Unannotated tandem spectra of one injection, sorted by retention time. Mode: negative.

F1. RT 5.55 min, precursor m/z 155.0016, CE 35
76.969 Th, 0.03;
59.014 Th, 1.00

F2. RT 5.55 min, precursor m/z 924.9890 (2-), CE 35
1097.035 Th, 0.07;
924.988 Th, 0.44;
759.444 Th, 0.06;
617.210 Th, 0.07;
603.264 Th, 0.17;
442.193 Th, 0.17;
387.498 Th, 0.06;
281.716 Th, 0.06;
272.495 Th, 0.07;
158.925 Th, 0.19;
157.917 Th, 0.11;
127.051 Th, 0.08;
96.969 Th, 0.09;
78.959 Th, 1.00

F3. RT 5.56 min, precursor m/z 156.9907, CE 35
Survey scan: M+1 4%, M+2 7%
59.014 Th, 1.00

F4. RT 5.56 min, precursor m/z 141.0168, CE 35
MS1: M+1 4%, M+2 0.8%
59.014 Th, 1.00

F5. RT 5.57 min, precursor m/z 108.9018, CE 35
84.978 Th, 1.00;
70.247 Th, 1.00;
52.828 Th, 0.96;
51.037 Th, 0.94

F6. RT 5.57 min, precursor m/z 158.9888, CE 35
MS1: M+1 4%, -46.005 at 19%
61.018 Th, 0.07;
60.017 Th, 0.03;
59.014 Th, 1.00

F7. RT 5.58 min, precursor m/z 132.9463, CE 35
90.024 Th, 0.32;
59.013 Th, 1.00

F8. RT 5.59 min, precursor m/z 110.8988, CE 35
99.549 Th, 0.90;
95.360 Th, 0.97;
93.354 Th, 0.87;
83.103 Th, 0.83;
73.612 Th, 0.92;
73.265 Th, 0.86;
68.145 Th, 0.83;
67.597 Th, 0.87;
64.185 Th, 1.00;
53.201 Th, 0.83;
51.538 Th, 0.81

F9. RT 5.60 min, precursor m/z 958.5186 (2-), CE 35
1151.376 Th, 0.12;
958.512 Th, 0.22;
945.827 Th, 0.10;
929.424 Th, 0.12;
747.937 Th, 0.11;
603.265 Th, 0.18;
442.194 Th, 0.10;
356.775 Th, 0.11;
289.784 Th, 0.10;
261.035 Th, 0.10;
245.043 Th, 0.21;
173.542 Th, 0.20;
158.925 Th, 0.13;
78.959 Th, 1.00

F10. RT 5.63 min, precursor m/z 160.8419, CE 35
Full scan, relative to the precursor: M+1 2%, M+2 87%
160.841 Th, 1.00;
157.107 Th, 0.34;
141.249 Th, 0.34;
131.792 Th, 0.30;
105.660 Th, 0.31;
103.316 Th, 0.36;
102.573 Th, 0.30;
100.732 Th, 0.35;
90.339 Th, 0.30;
79.746 Th, 0.33;
65.730 Th, 0.31;
65.646 Th, 0.30;
61.324 Th, 0.30;
59.013 Th, 0.89

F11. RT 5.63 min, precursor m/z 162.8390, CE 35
162.838 Th, 1.00;
147.886 Th, 0.29;
105.015 Th, 0.23;
99.098 Th, 0.22;
61.988 Th, 0.51

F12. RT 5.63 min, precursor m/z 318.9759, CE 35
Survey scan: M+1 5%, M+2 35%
274.077 Th, 0.04;
245.043 Th, 1.00;
235.169 Th, 0.04;
202.773 Th, 0.04;
175.092 Th, 0.04;
173.800 Th, 0.04;
171.006 Th, 0.18;
166.055 Th, 0.04;
152.995 Th, 0.66;
94.924 Th, 0.05;
92.927 Th, 0.04;
78.959 Th, 0.48;
62.993 Th, 0.04;
62.991 Th, 0.05

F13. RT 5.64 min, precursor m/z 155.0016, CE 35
59.014 Th, 1.00

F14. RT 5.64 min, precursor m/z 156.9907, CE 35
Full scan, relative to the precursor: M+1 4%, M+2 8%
59.014 Th, 1.00

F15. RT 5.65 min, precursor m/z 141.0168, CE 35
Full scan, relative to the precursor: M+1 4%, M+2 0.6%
59.014 Th, 1.00

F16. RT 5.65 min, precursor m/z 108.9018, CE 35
87.658 Th, 0.92;
81.731 Th, 0.78;
80.122 Th, 0.77;
79.963 Th, 0.83;
79.506 Th, 0.77;
77.958 Th, 0.78;
74.645 Th, 0.76;
52.601 Th, 1.00

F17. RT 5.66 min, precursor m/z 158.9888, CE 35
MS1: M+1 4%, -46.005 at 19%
61.018 Th, 0.05;
60.017 Th, 0.04;
59.014 Th, 1.00

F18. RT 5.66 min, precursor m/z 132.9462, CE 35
90.584 Th, 0.22;
79.657 Th, 0.22;
60.521 Th, 0.20;
59.013 Th, 1.00;
55.436 Th, 0.29

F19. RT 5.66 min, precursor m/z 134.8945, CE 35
134.894 Th, 1.00;
107.036 Th, 0.23;
99.925 Th, 0.25;
92.915 Th, 0.14;
71.077 Th, 0.12;
60.951 Th, 0.13;
59.013 Th, 0.23

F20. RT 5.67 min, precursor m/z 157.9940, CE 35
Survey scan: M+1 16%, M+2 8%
60.017 Th, 0.27;
59.013 Th, 1.00

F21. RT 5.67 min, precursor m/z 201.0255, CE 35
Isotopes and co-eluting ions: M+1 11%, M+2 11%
198.067 Th, 0.10;
164.835 Th, 0.28;
150.016 Th, 0.16;
150.010 Th, 0.16;
149.982 Th, 0.15;
143.835 Th, 0.10;
65.905 Th, 0.12;
59.013 Th, 1.00;
58.910 Th, 0.13

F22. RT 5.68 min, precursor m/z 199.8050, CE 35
199.804 Th, 0.27;
169.159 Th, 0.14;
164.836 Th, 0.84;
162.839 Th, 1.00;
150.966 Th, 0.17;
139.840 Th, 0.13;
129.076 Th, 0.16;
123.002 Th, 0.14;
103.050 Th, 0.13;
61.988 Th, 0.17;
58.050 Th, 0.13

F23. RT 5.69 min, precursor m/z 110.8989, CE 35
80.946 Th, 0.82;
71.049 Th, 0.96;
68.977 Th, 1.00

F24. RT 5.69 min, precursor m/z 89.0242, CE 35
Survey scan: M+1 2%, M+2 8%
89.024 Th, 1.00;
84.768 Th, 0.22;
82.294 Th, 0.23;
70.679 Th, 0.22;
60.223 Th, 0.20;
55.560 Th, 0.22

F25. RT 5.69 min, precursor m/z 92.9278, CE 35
89.817 Th, 0.60;
68.337 Th, 0.50;
67.853 Th, 0.58;
67.084 Th, 0.53;
65.014 Th, 0.96;
64.675 Th, 0.55;
61.162 Th, 0.49;
59.013 Th, 1.00;
58.457 Th, 0.55;
50.734 Th, 0.56

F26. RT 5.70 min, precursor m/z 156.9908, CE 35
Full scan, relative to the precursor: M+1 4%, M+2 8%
59.014 Th, 1.00

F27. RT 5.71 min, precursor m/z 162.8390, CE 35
162.838 Th, 0.95;
85.563 Th, 0.32;
68.268 Th, 0.35;
61.988 Th, 1.00

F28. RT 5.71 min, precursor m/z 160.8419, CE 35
160.842 Th, 1.00;
71.013 Th, 0.47;
61.988 Th, 0.49;
59.013 Th, 0.94

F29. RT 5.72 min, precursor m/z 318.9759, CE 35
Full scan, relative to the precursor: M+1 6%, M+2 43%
245.042 Th, 1.00;
152.995 Th, 0.91;
115.928 Th, 0.44;
94.925 Th, 0.75;
92.928 Th, 0.50;
78.959 Th, 0.58

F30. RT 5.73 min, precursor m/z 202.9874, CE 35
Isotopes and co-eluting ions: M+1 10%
194.057 Th, 0.31;
174.992 Th, 0.72;
150.004 Th, 0.30;
149.991 Th, 0.43;
143.107 Th, 0.61;
132.981 Th, 0.30;
80.953 Th, 0.27;
59.013 Th, 1.00

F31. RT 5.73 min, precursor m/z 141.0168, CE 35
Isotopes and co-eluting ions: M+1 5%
59.014 Th, 1.00

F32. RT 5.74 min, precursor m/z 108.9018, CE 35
90.329 Th, 0.98;
79.390 Th, 1.00;
77.525 Th, 1.00;
77.187 Th, 0.93;
69.179 Th, 0.96

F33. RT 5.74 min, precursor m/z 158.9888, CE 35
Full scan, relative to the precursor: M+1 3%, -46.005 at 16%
61.018 Th, 0.06;
60.017 Th, 0.03;
59.014 Th, 1.00

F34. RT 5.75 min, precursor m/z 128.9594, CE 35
83.319 Th, 0.80;
83.050 Th, 1.00;
73.846 Th, 0.71;
60.770 Th, 0.76;
57.034 Th, 0.81

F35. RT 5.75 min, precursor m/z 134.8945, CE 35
134.894 Th, 1.00;
107.050 Th, 0.21;
106.872 Th, 0.19;
103.013 Th, 0.18;
99.925 Th, 0.23;
92.025 Th, 0.19;
81.913 Th, 0.18;
62.994 Th, 0.16;
59.891 Th, 0.18;
59.013 Th, 0.18

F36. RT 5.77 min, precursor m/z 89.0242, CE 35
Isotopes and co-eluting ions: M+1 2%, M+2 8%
89.024 Th, 1.00;
80.678 Th, 0.24;
74.532 Th, 0.25;
62.797 Th, 0.23;
59.958 Th, 0.20

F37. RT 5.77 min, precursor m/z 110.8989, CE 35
108.749 Th, 0.86;
72.102 Th, 0.70;
66.365 Th, 0.82;
60.746 Th, 1.00

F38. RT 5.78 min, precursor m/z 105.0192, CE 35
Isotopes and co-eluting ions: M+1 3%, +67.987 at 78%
59.014 Th, 1.00

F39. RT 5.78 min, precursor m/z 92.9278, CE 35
65.014 Th, 0.94;
64.006 Th, 0.74;
59.013 Th, 1.00;
58.910 Th, 0.40

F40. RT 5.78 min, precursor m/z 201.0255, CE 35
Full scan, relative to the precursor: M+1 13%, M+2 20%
170.990 Th, 0.09;
149.854 Th, 0.10;
148.836 Th, 0.09;
132.161 Th, 0.09;
120.126 Th, 0.09;
120.020 Th, 0.08;
98.963 Th, 0.08;
59.013 Th, 1.00;
54.938 Th, 0.10

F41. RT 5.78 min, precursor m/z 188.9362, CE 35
176.618 Th, 0.44;
131.429 Th, 0.44;
82.313 Th, 0.40;
78.508 Th, 0.40;
74.151 Th, 0.47;
71.013 Th, 0.61;
59.013 Th, 1.00;
57.446 Th, 0.42

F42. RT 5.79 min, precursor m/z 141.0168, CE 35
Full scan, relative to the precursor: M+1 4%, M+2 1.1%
59.014 Th, 1.00

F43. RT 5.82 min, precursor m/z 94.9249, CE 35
82.065 Th, 0.91;
76.970 Th, 1.00;
70.000 Th, 0.87;
69.068 Th, 0.85;
65.077 Th, 0.78

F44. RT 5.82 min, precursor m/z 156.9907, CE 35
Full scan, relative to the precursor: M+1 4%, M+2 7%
59.014 Th, 1.00

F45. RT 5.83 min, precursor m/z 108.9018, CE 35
92.397 Th, 0.85;
83.591 Th, 0.77;
83.445 Th, 0.84;
76.597 Th, 0.80;
63.698 Th, 0.90;
63.107 Th, 0.98;
62.101 Th, 0.78;
60.867 Th, 0.93;
57.621 Th, 1.00;
53.809 Th, 0.77;
52.817 Th, 0.80;
51.220 Th, 0.98;
50.914 Th, 0.76;
50.440 Th, 0.78

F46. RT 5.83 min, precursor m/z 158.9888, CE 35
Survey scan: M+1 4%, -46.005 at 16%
61.018 Th, 0.07;
60.017 Th, 0.03;
59.014 Th, 1.00

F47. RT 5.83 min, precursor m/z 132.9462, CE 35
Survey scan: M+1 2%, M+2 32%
104.137 Th, 0.21;
89.028 Th, 0.19;
72.970 Th, 0.21;
59.013 Th, 1.00;
50.907 Th, 0.20

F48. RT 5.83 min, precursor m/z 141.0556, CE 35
59.014 Th, 1.00

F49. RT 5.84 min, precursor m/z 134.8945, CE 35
134.894 Th, 1.00;
99.925 Th, 0.40;
83.908 Th, 0.15;
59.013 Th, 0.27

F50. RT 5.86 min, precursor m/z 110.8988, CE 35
98.958 Th, 0.74;
89.840 Th, 0.74;
80.178 Th, 0.82;
78.757 Th, 0.79;
75.732 Th, 0.91;
74.278 Th, 1.00;
67.660 Th, 0.81;
62.391 Th, 0.73;
57.486 Th, 0.70;
56.437 Th, 0.82;
55.788 Th, 0.80;
55.652 Th, 0.66;
53.417 Th, 0.66

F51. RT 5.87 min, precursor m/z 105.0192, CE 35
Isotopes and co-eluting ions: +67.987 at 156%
59.013 Th, 1.00

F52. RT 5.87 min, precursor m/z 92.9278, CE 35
83.863 Th, 0.31;
65.014 Th, 1.00;
62.720 Th, 0.29;
61.594 Th, 0.32;
59.013 Th, 0.57;
53.785 Th, 0.35;
53.203 Th, 0.29;
52.482 Th, 0.27

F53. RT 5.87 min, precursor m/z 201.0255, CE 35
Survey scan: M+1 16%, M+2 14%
150.012 Th, 0.12;
149.998 Th, 0.15;
97.937 Th, 0.10;
86.950 Th, 0.10;
59.013 Th, 1.00;
58.926 Th, 0.10;
57.972 Th, 0.09;
57.004 Th, 0.10

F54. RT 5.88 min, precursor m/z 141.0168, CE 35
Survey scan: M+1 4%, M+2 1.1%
59.014 Th, 1.00

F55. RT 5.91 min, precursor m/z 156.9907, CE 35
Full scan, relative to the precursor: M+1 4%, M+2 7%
59.014 Th, 1.00

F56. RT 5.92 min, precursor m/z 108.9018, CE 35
100.827 Th, 0.95;
84.476 Th, 0.92;
68.540 Th, 1.00;
64.220 Th, 0.89

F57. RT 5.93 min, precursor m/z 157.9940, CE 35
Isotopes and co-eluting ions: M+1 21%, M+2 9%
60.017 Th, 0.27;
59.014 Th, 1.00

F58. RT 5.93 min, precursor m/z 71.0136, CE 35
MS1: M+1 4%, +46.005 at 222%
57.313 Th, 1.00

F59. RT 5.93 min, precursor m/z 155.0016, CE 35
76.969 Th, 0.02;
59.014 Th, 1.00

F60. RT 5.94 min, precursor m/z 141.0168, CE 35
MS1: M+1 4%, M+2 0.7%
59.014 Th, 1.00

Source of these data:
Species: Vibrio cholerae
Acquired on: Thermo Fusion Orbitrap
Sample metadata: method: hilic neg; strain: N16961 background; material: bacterial cells
Study: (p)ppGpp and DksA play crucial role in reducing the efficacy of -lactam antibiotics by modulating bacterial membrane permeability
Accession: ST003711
